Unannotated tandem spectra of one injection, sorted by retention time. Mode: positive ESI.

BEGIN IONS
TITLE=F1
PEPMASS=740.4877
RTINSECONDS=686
87.0608 11
155.0730 11
162.9944 13
215.1440 12
216.9235 12
249.1664 12
273.8846 11
329.8028 11
397.2556 11
402.2518 11
409.2502 13
525.3442 13
527.9976 12
537.3433 12
540.3196 13
551.6908 12
554.3544 17
555.3716 11
583.8941 19
584.0571 12
584.8740 12
610.0325 12
703.4326 11
725.9686 12
736.2296 11
736.4802 13
738.7508 12
740.4967 100
END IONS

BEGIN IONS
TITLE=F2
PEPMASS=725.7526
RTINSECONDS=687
157.0858 7
247.8082 7
273.1493 7
331.1723 8
342.1783 7
380.2007 7
389.2086 9
396.9037 7
409.2168 7
415.8943 7
438.2467 8
444.9093 8
463.5665 7
467.2655 11
475.1422 7
496.7751 11
505.2774 9
524.2693 8
525.7955 13
563.3119 7
612.3452 9
641.8793 11
679.3878 7
715.7826 7
725.7540 100
END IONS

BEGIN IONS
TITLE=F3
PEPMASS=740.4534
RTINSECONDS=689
164.9942 11
175.1187 11
230.1238 13
322.6797 10
372.2302 11
375.2123 10
380.7195 13
381.2042 12
416.2538 10
425.9131 19
438.2887 11
467.2861 13
467.7927 11
507.0821 11
512.3060 12
545.8311 11
545.9983 11
583.3657 12
591.0993 12
670.4128 11
670.4829 10
697.4164 10
700.1647 10
710.9363 10
738.6520 12
738.8408 11
738.9476 24
740.4506 100
END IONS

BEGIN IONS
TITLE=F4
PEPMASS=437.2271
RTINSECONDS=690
79.0511 9
90.9789 10
132.9986 11
133.0490 10
140.0785 11
161.0260 13
162.9270 11
163.0074 12
177.0727 12
181.0403 14
182.9848 9
221.0812 11
231.0733 9
232.0384 9
253.1383 9
253.8821 11
255.1444 10
257.9369 10
267.1329 11
299.1571 10
300.1930 13
301.2315 12
304.1533 11
324.2617 9
325.2545 9
350.7946 12
435.3642 12
437.2274 100
END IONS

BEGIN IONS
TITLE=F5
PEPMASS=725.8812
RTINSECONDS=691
175.1463 5
192.1185 5
215.1642 7
228.8395 4
284.1858 4
371.2689 6
379.2570 4
390.2818 4
409.2982 5
437.8045 6
446.7935 4
447.3416 6
466.3336 6
467.8336 4
525.8912 6
545.3961 4
556.0610 4
558.0646 4
583.4340 4
621.4601 5
621.4915 6
685.6718 4
707.5120 7
707.5882 4
711.3319 4
725.8813 100
END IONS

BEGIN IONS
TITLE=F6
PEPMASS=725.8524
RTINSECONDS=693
99.0840 5
108.0961 3
186.1254 4
342.2255 3
351.2317 3
379.2458 3
380.2498 3
389.2572 3
409.2697 3
409.7820 6
410.2775 4
437.2923 4
438.2964 4
439.3172 3
447.3151 3
487.3511 3
526.3574 4
534.4041 3
603.4095 3
604.0507 3
621.4323 4
622.4390 3
647.8878 3
679.4853 4
707.7686 4
724.0371 3
724.2599 5
725.8520 100
END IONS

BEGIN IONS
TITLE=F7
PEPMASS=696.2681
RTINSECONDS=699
117.1011 16
168.1203 16
247.8477 17
286.2052 17
309.2209 16
315.2171 19
380.2736 15
390.2848 19
409.3037 19
438.3214 22
447.3450 16
467.3537 17
481.5080 16
495.0289 16
505.3664 15
554.3986 20
583.9478 17
611.1888 25
612.4656 19
613.4960 24
641.9874 21
682.5247 19
685.0616 18
692.5424 17
692.7296 16
692.7787 16
692.9194 16
696.2704 100
END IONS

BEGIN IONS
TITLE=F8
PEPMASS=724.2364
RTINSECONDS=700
117.0975 95
139.0893 60
247.8465 83
332.9052 66
343.2569 62
351.2457 76
389.2959 71
401.2061 66
409.2943 78
415.9653 54
438.3150 63
447.3271 99
455.0236 60
467.3402 65
505.3791 54
513.8662 54
522.3689 63
612.9618 82
621.4612 97
681.5227 73
682.6754 55
683.8862 55
707.2665 55
708.3117 59
719.8556 60
721.7239 68
722.1349 54
722.2859 100
END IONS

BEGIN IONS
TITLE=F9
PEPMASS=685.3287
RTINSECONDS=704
175.1414 17
197.1555 27
255.1100 15
305.9239 15
329.2758 15
338.9383 15
365.0436 15
371.3074 17
378.6644 16
379.3069 17
436.0343 19
447.3595 16
484.7876 19
496.4160 16
532.7845 17
556.4547 17
577.4626 18
600.0427 15
612.5121 20
649.3206 17
670.5682 18
674.9702 16
679.5858 15
682.1154 17
682.3335 27
683.5761 24
683.7788 32
685.3246 100
END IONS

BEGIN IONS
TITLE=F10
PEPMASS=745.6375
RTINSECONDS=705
183.1406 12
267.2283 10
313.2698 11
351.2884 10
377.3154 21
389.3119 15
405.0764 12
409.3326 22
429.3597 16
432.0026 10
439.3475 10
447.3660 12
467.3891 16
469.3853 19
505.4128 10
525.4298 12
545.4650 14
583.9987 15
612.5146 11
667.8868 11
714.8170 10
726.2751 11
742.8765 11
743.0986 14
743.5977 17
743.8723 17
744.1227 46
745.6381 100
END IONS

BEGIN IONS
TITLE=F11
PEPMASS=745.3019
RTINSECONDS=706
113.0803 8
156.1204 8
175.1650 11
228.8555 8
255.2032 14
435.3552 8
436.0261 9
438.3575 10
438.8628 10
447.3640 11
464.3869 8
467.3909 12
468.3910 10
496.4052 14
505.4281 8
526.4460 11
554.4712 14
583.4922 10
604.4990 9
611.5337 8
613.0281 12
665.5374 8
696.3307 9
729.1015 12
743.3393 8
743.6176 11
743.6359 10
745.3030 100
END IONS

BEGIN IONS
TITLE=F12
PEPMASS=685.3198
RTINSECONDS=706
133.1100 47
158.9916 36
175.0664 39
247.8748 36
313.2434 52
331.2660 48
374.9807 34
380.3081 51
389.3221 41
409.3396 48
435.7231 39
437.3473 34
467.3907 38
468.7180 37
525.4265 36
583.9869 41
603.5168 37
612.5253 38
616.1441 34
670.5703 38
671.0604 40
679.5853 42
681.5827 40
681.8236 60
682.5618 59
683.4918 60
683.5624 73
683.7480 100
END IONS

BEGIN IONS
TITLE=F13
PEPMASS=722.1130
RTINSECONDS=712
117.1137 18
157.1349 22
175.1658 15
195.1396 13
221.0477 18
228.8570 16
264.2053 14
278.7359 13
301.2311 13
313.2580 19
380.3181 14
409.8381 36
425.3404 13
445.7109 14
454.7035 15
467.4001 29
479.1554 13
496.4226 21
505.4317 17
524.4501 16
567.8321 15
679.5893 14
700.9425 14
701.5848 14
707.8971 15
708.3415 16
719.6210 16
722.1112 100
END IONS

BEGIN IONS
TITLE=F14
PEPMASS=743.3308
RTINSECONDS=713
186.1603 51
233.2255 58
380.3193 69
389.3190 57
396.6594 49
409.3431 63
437.3641 56
438.3713 63
467.3932 51
467.9031 70
487.9251 49
496.4269 51
496.9261 49
505.0685 48
525.4578 100
551.7920 67
554.9789 55
583.4680 49
612.5392 53
671.0945 49
700.1479 48
703.1444 50
707.3297 51
737.6365 75
738.6412 47
739.6619 62
740.3817 74
741.3706 64
END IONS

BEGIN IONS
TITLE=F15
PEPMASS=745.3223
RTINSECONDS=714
157.1319 6
158.9966 4
175.1673 5
186.1600 5
313.2555 5
351.2981 7
371.3091 4
381.3203 5
390.9919 3
438.3716 4
447.3714 3
448.8752 3
458.3864 3
466.8738 5
467.3893 7
496.4205 4
496.5421 4
505.4302 4
525.4555 4
641.5558 5
692.8897 3
702.6105 4
710.8613 3
722.4100 4
729.6258 5
737.6426 5
743.4030 3
745.3220 100
END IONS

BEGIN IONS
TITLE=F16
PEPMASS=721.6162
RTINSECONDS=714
157.1329 31
221.1790 23
273.2359 26
330.2751 21
342.2839 28
357.9745 23
361.8064 21
380.3192 20
389.3279 19
440.6990 20
447.3751 35
467.8991 39
496.4123 30
496.4446 20
496.9054 34
505.4433 31
516.4407 23
519.1031 23
525.4644 22
554.9799 20
583.5056 25
612.5367 20
619.5269 29
641.5798 21
670.5922 36
671.6086 28
718.3570 21
721.6224 100
END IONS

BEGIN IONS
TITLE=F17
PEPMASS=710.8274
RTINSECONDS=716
158.9842 17
186.1505 36
243.1453 15
273.2245 23
322.7482 19
344.2939 20
359.9389 17
371.2893 15
375.7968 15
420.6574 16
438.8544 21
454.3605 16
467.3739 17
467.4277 15
467.8793 21
489.6938 15
516.9335 19
518.9475 15
554.9370 20
583.4720 21
641.5449 18
662.1932 16
671.0556 21
683.5575 15
686.4981 15
706.9160 15
709.0936 16
710.8286 100
END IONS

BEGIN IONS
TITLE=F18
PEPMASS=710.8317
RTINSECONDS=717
99.0976 17
117.1071 27
121.0861 17
124.1151 18
186.1499 29
233.2057 19
247.8685 19
313.2369 22
389.3044 18
409.3336 24
411.3086 17
416.3265 25
438.3427 18
447.3556 28
467.8896 25
488.7369 19
493.7602 18
495.9006 17
496.4154 27
505.4129 20
525.4260 23
554.4446 34
583.9741 23
612.4957 17
621.5245 18
662.5640 18
707.3242 33
710.8307 100
END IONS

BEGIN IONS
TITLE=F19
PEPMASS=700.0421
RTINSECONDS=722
102.0756 16
117.1014 26
158.9763 19
221.0270 17
233.2025 30
302.2480 17
351.2584 17
380.2845 19
389.2875 16
409.3042 19
429.9946 16
438.3082 18
438.7245 19
464.7759 19
467.3576 27
487.3738 22
505.3756 20
513.0536 17
554.9180 17
580.4347 16
583.9620 25
621.4854 23
670.9993 22
671.5379 17
692.5072 18
696.5306 22
696.7728 24
700.0414 100
END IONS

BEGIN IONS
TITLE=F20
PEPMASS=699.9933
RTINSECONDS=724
124.0812 17
146.1067 17
175.1371 20
186.1371 27
202.1679 17
234.1885 17
247.8345 16
255.1674 28
267.1920 18
380.2575 33
409.2842 29
438.3058 32
438.8048 16
447.3034 21
467.3242 26
467.9186 17
510.0309 23
515.1030 16
516.8734 21
525.3572 30
525.4007 21
583.4147 23
610.0782 18
614.9737 17
635.1219 17
670.4863 17
679.4794 29
699.9901 100
END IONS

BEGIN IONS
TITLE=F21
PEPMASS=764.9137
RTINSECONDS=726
97.0345 9
140.0854 9
157.1127 9
173.1122 9
197.1297 9
286.8827 8
351.2472 12
352.8189 8
380.2778 11
389.2805 11
409.3191 10
465.0101 9
496.8707 9
510.0433 9
517.8492 9
525.8914 9
583.9135 9
669.6896 10
672.0891 9
679.5131 8
699.3928 9
721.5446 9
722.0331 9
723.0859 9
728.1680 10
740.4181 9
747.2986 9
764.9095 100
END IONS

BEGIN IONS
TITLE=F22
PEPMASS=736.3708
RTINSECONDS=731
186.1544 24
233.2108 16
380.3131 19
415.9980 23
435.3660 24
435.6904 14
438.3649 20
438.8603 15
440.0201 15
447.3653 23
467.3839 28
467.4591 15
487.4074 24
496.4151 17
496.9327 18
525.4451 21
554.4721 23
581.1394 15
672.1139 20
699.5805 15
700.1221 17
704.2493 15
710.8704 20
721.5950 22
733.1123 29
733.2432 15
733.3769 17
736.3726 100
END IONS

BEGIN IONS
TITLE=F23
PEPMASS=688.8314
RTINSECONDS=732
80.0721 35
102.0886 33
146.1151 26
190.9391 27
210.1519 32
334.0200 29
379.3008 28
386.2711 27
409.3400 46
416.0147 30
421.0786 35
426.7766 34
438.3685 49
454.7022 33
525.4372 27
531.3698 27
536.1144 29
551.8005 27
583.9952 29
603.5129 27
670.5861 27
679.5719 35
685.3277 40
685.5851 27
685.8342 29
686.0845 29
686.5759 38
688.8265 100
END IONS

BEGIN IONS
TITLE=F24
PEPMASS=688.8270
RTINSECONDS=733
117.1162 21
186.1798 24
187.1305 25
247.8706 26
293.7276 33
352.2876 21
371.3570 21
391.6566 25
396.3488 24
400.3297 37
409.3362 37
415.3642 21
449.3454 23
489.8917 22
496.4129 31
496.9160 21
525.4423 29
525.9535 33
533.4361 21
543.7944 21
554.4622 27
613.0049 21
635.0576 23
674.6962 22
685.3278 36
685.8120 23
685.8562 23
688.8241 100
END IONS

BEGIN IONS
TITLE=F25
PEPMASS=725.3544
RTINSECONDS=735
87.0781 19
120.0662 14
186.1371 12
193.1434 12
221.0431 16
248.2126 14
252.9214 12
348.9455 13
351.2779 15
371.2850 12
377.3044 12
380.3024 13
389.3115 17
400.3213 14
409.3325 18
467.3879 18
474.3927 13
496.4164 17
525.4402 24
561.4650 14
563.4501 14
642.0401 12
687.9076 12
688.8412 22
713.3926 13
722.5850 18
723.1134 13
725.3473 100
END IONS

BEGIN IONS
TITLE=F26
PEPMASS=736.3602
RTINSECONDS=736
117.1098 16
163.0252 9
233.2056 8
308.2542 8
312.0144 10
325.2615 8
371.2874 9
380.8150 8
409.3346 19
416.3281 9
438.3559 11
438.8629 11
463.1290 9
467.8918 8
494.4462 9
494.7203 8
496.4117 18
525.4328 11
525.9418 9
554.9677 21
574.4612 9
583.4753 11
670.5687 9
671.5501 12
688.8124 9
699.8245 12
733.7970 8
736.3612 100
END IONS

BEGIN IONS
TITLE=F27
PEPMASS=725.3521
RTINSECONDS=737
117.1094 14
146.1181 13
158.9834 10
175.1575 12
245.2054 10
311.7511 10
313.2436 14
351.2868 18
371.7971 14
397.3065 10
409.3310 16
409.8291 19
438.3563 28
447.3624 12
467.3925 11
467.8866 13
532.1126 16
545.4642 13
554.9680 13
583.4791 19
583.9756 16
590.9966 11
613.0031 12
639.2150 12
701.3763 10
709.7941 11
713.1296 12
725.3492 100
END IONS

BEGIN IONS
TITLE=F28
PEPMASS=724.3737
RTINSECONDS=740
124.1038 60
186.1586 72
380.3094 76
380.8139 64
389.3202 59
392.9770 43
409.3273 100
437.3549 53
438.3650 59
438.8567 46
466.3781 48
467.3873 67
525.9446 46
554.4715 57
583.5050 55
612.5146 47
636.6136 42
640.5250 58
685.5657 46
699.5861 41
701.8241 42
718.7978 44
721.7834 46
721.8559 100
722.0085 84
722.0980 73
722.3672 50
722.8502 65
END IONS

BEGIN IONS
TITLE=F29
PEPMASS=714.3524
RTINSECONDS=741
132.0641 16
199.1306 19
267.2372 16
313.2528 16
322.7881 16
343.2816 14
366.7919 15
380.3183 21
409.9996 15
410.3459 17
438.8644 18
445.3658 16
447.3700 15
467.4132 15
469.3968 15
512.4316 24
525.4524 22
588.2120 15
621.5296 19
664.0164 15
681.0745 15
699.6161 19
710.5994 42
710.8643 17
711.1116 25
711.5560 27
712.5546 15
714.3527 100
END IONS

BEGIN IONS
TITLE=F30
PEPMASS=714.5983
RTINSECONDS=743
117.1108 23
167.1055 21
343.2810 25
351.2881 25
371.2992 21
380.3058 18
429.7056 19
435.6850 17
438.3600 31
448.3685 24
467.8848 20
496.4075 47
525.2821 18
554.9587 24
561.7070 19
583.4830 21
598.5061 23
604.8457 16
605.1685 18
612.5163 35
637.5366 18
679.5817 17
710.8531 25
711.3544 17
711.5466 27
712.1049 25
712.4073 18
714.5932 100
END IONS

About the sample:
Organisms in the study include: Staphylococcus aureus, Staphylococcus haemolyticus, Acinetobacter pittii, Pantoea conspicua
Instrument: maXis
Method: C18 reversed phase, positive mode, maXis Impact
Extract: 50% methanol
Material: bacterial isolate extract
Project: Metabolome vs Metagenome Project
Tags: Bacteria, ISS
